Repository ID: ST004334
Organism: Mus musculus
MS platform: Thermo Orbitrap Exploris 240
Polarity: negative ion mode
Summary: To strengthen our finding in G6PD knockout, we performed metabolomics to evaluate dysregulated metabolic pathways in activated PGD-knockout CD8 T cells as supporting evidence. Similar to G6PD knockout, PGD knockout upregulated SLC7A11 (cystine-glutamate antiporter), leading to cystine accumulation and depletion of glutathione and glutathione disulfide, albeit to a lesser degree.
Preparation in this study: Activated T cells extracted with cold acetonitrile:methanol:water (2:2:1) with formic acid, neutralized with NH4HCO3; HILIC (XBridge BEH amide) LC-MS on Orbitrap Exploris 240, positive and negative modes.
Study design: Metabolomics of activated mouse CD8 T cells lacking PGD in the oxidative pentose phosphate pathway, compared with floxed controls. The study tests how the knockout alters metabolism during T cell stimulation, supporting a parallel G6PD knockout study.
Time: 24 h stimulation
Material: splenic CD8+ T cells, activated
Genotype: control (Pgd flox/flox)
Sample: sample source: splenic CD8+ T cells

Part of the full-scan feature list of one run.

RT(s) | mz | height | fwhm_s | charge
498 | 392.067 | 4.5e4 | 8 | -
498 | 268.997 | 4.3e4 | 8 | -
498 | 472.037 | 3.8e4 | 18 | -
499 | 281.099 | 2.5e5 | 11 | 1
499 | 73.030 | 1.2e5 | 24 | -
499 | 353.966 | 8.3e4 | 9 | -
499 | 351.968 | 6.2e4 | 11 | -
499 | 114.056 | 5.5e4 | 35 | -
499 | 364.122 | 4.4e4 | 10 | -
499 | 369.132 | 3.9e4 | 6 | -
499 | 355.963 | 3.7e4 | 11 | -
499 | 105.019 | 3.4e4 | 18 | -
500 | 322.077 | 1.3e5 | 9 | -
500 | 300.107 | 5.3e4 | 20 | -
500 | 146.046 | 5.3e4 | 11 | -
500 | 244.100 | 3.4e4 | 9 | -
500 | 184.961 | 3.4e4 | 28 | -
500 | 366.946 | 3.4e4 | 9 | -
502 | 182.964 | 6.0e4 | 28 | -
502 | 150.023 | 3.9e4 | 9 | -
503 | 216.088 | 3.7e5 | 16 | 1
503 | 370.135 | 2.4e5 | 8 | 1
503 | 271.070 | 4.6e4 | 15 | -
503 | 326.018 | 3.8e4 | 15 | -
504 | 134.865 | 4.5e5 | 36 | -
504 | 119.035 | 3.8e5 | 37 | -
504 | 173.008 | 5.3e4 | 8 | -
504 | 285.086 | 4.2e4 | 20 | -
504 | 248.925 | 4.0e4 | 7 | -
504 | 250.982 | 3.9e4 | 35 | -
505 | 101.024 | 2.2e5 | 33 | -
505 | 187.010 | 1.1e5 | 33 | 1
505 | 225.065 | 5.8e4 | 18 | -
505 | 232.059 | 5.3e4 | 20 | -
505 | 331.012 | 4.8e4 | 17 | -
505 | 204.064 | 4.5e4 | 23 | -
505 | 226.954 | 3.6e4 | 27 | -
507 | 121.030 | 4.8e5 | 13 | -
507 | 202.987 | 1.1e5 | 31 | -
508 | 147.045 | 6.6e5 | 17 | 1
508 | 340.032 | 6.3e4 | 20 | 1
508 | 227.694 | 5.6e4 | 7 | -
509 | 136.007 | 1.7e5 | 10 | -
509 | 345.026 | 5.6e4 | 20 | -
509 | 239.970 | 4.4e4 | 40 | -
510 | 127.001 | 3.5e5 | 29 | -
510 | 212.023 | 1.5e5 | 9 | -
510 | 299.936 | 5.0e4 | 19 | -
510 | 297.939 | 4.1e4 | 20 | -
511 | 246.075 | 8.8e4 | 20 | 1
513 | 160.062 | 4.5e5 | 9 | 1
514 | 94.981 | 4.8e5 | 19 | -
514 | 116.035 | 8.8e4 | 12 | -
514 | 179.038 | 4.7e4 | 18 | -
514 | 222.030 | 3.8e4 | 20 | -
515 | 170.833 | 3.3e5 | 10 | -
515 | 144.067 | 2.2e5 | 11 | 1
515 | 196.073 | 2.2e5 | 12 | -
515 | 142.051 | 9.3e4 | 12 | -
515 | 116.973 | 4.6e4 | 20 | -
517 | 74.025 | 4.1e4 | 22 | -
519 | 176.056 | 6.7e4 | 12 | -
522 | 174.829 | 6.6e5 | 5 | -
522 | 187.042 | 6.3e5 | 5 | 1
522 | 123.902 | 5.0e5 | 28 | -
522 | 96.970 | 4.1e5 | 5 | -
522 | 125.900 | 2.7e5 | 58 | -
522 | 136.863 | 2.3e5 | 29 | -
522 | 75.009 | 1.9e5 | 17 | -
522 | 92.928 | 1.6e5 | 5 | -
522 | 176.826 | 1.3e5 | 5 | -
522 | 186.046 | 1.3e5 | 9 | -
522 | 98.967 | 1.3e5 | 5 | -
522 | 94.925 | 9.3e4 | 5 | -
522 | 221.012 | 7.8e4 | 10 | -
524 | 102.020 | 5.8e5 | 11 | 1
524 | 144.030 | 1.4e5 | 16 | -
524 | 126.020 | 7.6e4 | 14 | -
524 | 204.913 | 4.2e4 | 22 | -
526 | 204.971 | 6.3e4 | 25 | -
526 | 228.932 | 4.5e4 | 21 | -
527 | 94.981 | 5.8e5 | 17 | -
527 | 172.958 | 2.2e5 | 31 | -
527 | 99.006 | 1.8e5 | 23 | -
527 | 188.939 | 1.2e5 | 24 | -
527 | 196.994 | 8.4e4 | 34 | -
527 | 194.046 | 7.0e4 | 11 | -
527 | 181.009 | 6.0e4 | 25 | -
527 | 283.164 | 4.5e4 | 8 | -
527 | 154.947 | 4.3e4 | 32 | -
527 | 100.986 | 3.4e4 | 21 | -
528 | 157.025 | 5.3e4 | 7 | -
528 | 130.084 | 5.1e4 | 11 | -
528 | 129.019 | 4.3e4 | 17 | -
528 | 233.078 | 4.0e4 | 22 | -
528 | 194.906 | 3.6e4 | 9 | -
529 | 182.032 | 9.5e4 | 10 | -
530 | 232.020 | 1.3e5 | 5 | -
530 | 190.010 | 7.0e4 | 4 | -
530 | 323.024 | 6.1e4 | 4 | -
